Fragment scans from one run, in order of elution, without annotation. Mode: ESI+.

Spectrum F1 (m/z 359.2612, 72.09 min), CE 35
246.2492	3
247.1362	3
251.2387	7
274.8881	3
278.0389	3
295.1777	3
313.1981	2
323.1409	4
328.1267	3
341.2293	100
342.1901	9

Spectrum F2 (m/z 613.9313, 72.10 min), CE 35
233.1676	32
251.2829	32
253.2239	30
280.7059	58
306.7801	29
309.3762	86
312.1462	56
323.2407	49
341.2499	49
351.2142	63
359.1970	45
367.3555	32
369.2440	35
376.3859	81
412.9487	30
423.4199	38
427.4971	100
440.1609	43
441.0889	50
453.0834	47
455.2672	30
469.5396	31
471.4124	47
482.1882	42
487.0820	35
490.7409	30
509.1130	34
525.1747	65
541.6817	40
552.5894	46
556.3174	63
559.4384	51
567.7278	65
573.0579	40
595.5740	29
596.5663	52

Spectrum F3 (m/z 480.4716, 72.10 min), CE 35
169.1499	10
183.0465	10
213.1225	6
226.0195	6
227.0288	13
262.2115	7
267.1266	13
268.9993	5
270.7808	5
293.3516	13
308.1349	9
310.9908	8
321.2751	8
338.2360	7
363.2133	8
364.2777	17
367.2171	9
375.2230	9
380.3317	7
390.3513	12
392.4306	5
406.3360	8
409.0254	6
413.1218	6
417.4596	5
418.4047	15
420.3223	8
421.4866	6
423.1661	22
426.4120	9
444.2388	46
445.0894	17
449.1825	13
462.1825	100
463.3687	61
466.2209	11

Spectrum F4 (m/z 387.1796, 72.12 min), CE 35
119.0179	26
126.8940	48
145.0630	19
173.1539	10
182.9349	4
202.9842	6
221.0984	6
223.1011	7
233.0453	27
239.2940	4
241.0943	5
245.1818	25
253.0569	8
255.2328	10
262.9519	58
265.2782	53
267.0589	5
270.9579	4
281.0719	100
289.2285	6
295.2654	7
299.1416	3
305.2789	8
307.2896	4
309.7054	6
313.0792	4
315.1143	4
329.1213	5
341.2054	7
342.1224	4
349.0634	6
351.0280	10
355.2029	10
368.4120	21
369.2169	50
371.0543	12

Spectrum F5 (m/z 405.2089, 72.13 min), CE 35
134.9926	3
136.9352	3
154.9698	4
195.0666	2
212.0840	3
214.1133	2
215.2265	6
220.2078	3
242.9101	2
247.0755	6
261.2093	4
264.3104	3
275.0995	3
282.2711	2
291.2636	2
297.9514	4
300.8602	3
305.1605	4
317.3016	15
319.2255	2
342.2661	9
344.3508	2
358.7908	3
360.2591	11
368.2249	2
386.6903	15
388.3088	100

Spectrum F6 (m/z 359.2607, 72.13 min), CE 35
133.1388	5
149.0703	2
177.0314	3
210.8429	2
245.2507	6
251.2134	8
270.8613	2
310.1198	3
313.1712	4
317.9781	4
323.1162	12
341.1926	100
349.8083	2

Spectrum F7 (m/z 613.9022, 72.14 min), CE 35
180.8953	26
223.0064	12
270.0609	17
311.2441	26
323.2557	32
325.2440	14
374.3231	21
383.2824	40
397.3868	22
407.3747	18
409.6937	28
421.4699	23
423.3768	17
424.3461	13
425.2385	13
426.3876	12
455.1544	28
463.4726	18
465.4344	15
469.3749	24
481.2323	29
483.3687	22
485.1188	16
513.5574	23
514.3744	62
527.3734	15
533.6368	19
534.2512	26
537.2972	20
539.3201	28
552.4526	13
553.2211	13
556.2270	27
568.1591	16
587.2504	12
595.2691	100

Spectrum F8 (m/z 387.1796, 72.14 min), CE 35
118.8497	21
120.1144	14
127.0088	11
137.0621	17
144.8454	18
145.8841	7
191.9963	12
201.2473	7
209.1628	11
215.9567	5
232.0446	11
234.2113	13
236.9927	7
238.8724	11
245.1027	8
263.0229	37
264.0100	43
266.0723	33
269.2469	21
280.9615	15
282.1463	73
283.2809	24
286.1802	15
294.0118	7
309.1342	6
327.2222	8
328.9727	6
330.3821	13
338.8948	42
343.1647	18
353.1702	40
357.2194	28
370.6571	100
371.3429	74
379.1706	14
385.1263	6

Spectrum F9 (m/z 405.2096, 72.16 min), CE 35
232.9520	5
269.1025	3
317.3374	6
327.1990	3
336.9896	2
338.3128	2
342.1769	4
345.1778	3
347.3105	6
356.3106	2
359.0436	4
363.9320	4
373.3529	3
388.2259	100

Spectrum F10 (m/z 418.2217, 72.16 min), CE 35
265.2141	2
267.0218	3
281.1335	7
369.1869	6
383.2064	3
387.0707	100
400.2365	6
401.0761	3

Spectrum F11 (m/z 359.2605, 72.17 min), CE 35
172.0837	3
187.2241	3
251.0666	7
253.1423	3
273.3304	2
275.9469	4
295.3521	2
309.8670	4
313.2881	4
317.9289	4
323.3585	12
327.2519	6
331.0620	9
341.2580	100
342.0410	3

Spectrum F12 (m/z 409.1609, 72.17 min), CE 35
137.1685	3
195.1377	3
223.1451	2
228.9408	3
237.1202	5
245.2324	5
251.2281	3
273.0674	3
277.1471	2
279.1103	4
289.2004	34
291.1233	3
307.3635	5
326.6787	2
332.3312	6
335.0441	11
347.3116	3
349.4199	9
351.1622	3
363.2446	7
367.3383	2
367.9858	9
373.1626	9
379.2841	2
390.3022	100
391.3471	92
392.3174	9
393.1472	7

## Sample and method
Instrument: LTQ-FT (Thermo Fisher Scientific)
Sample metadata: a blank or control run
Project: LC-MS analysis of parsley
Repository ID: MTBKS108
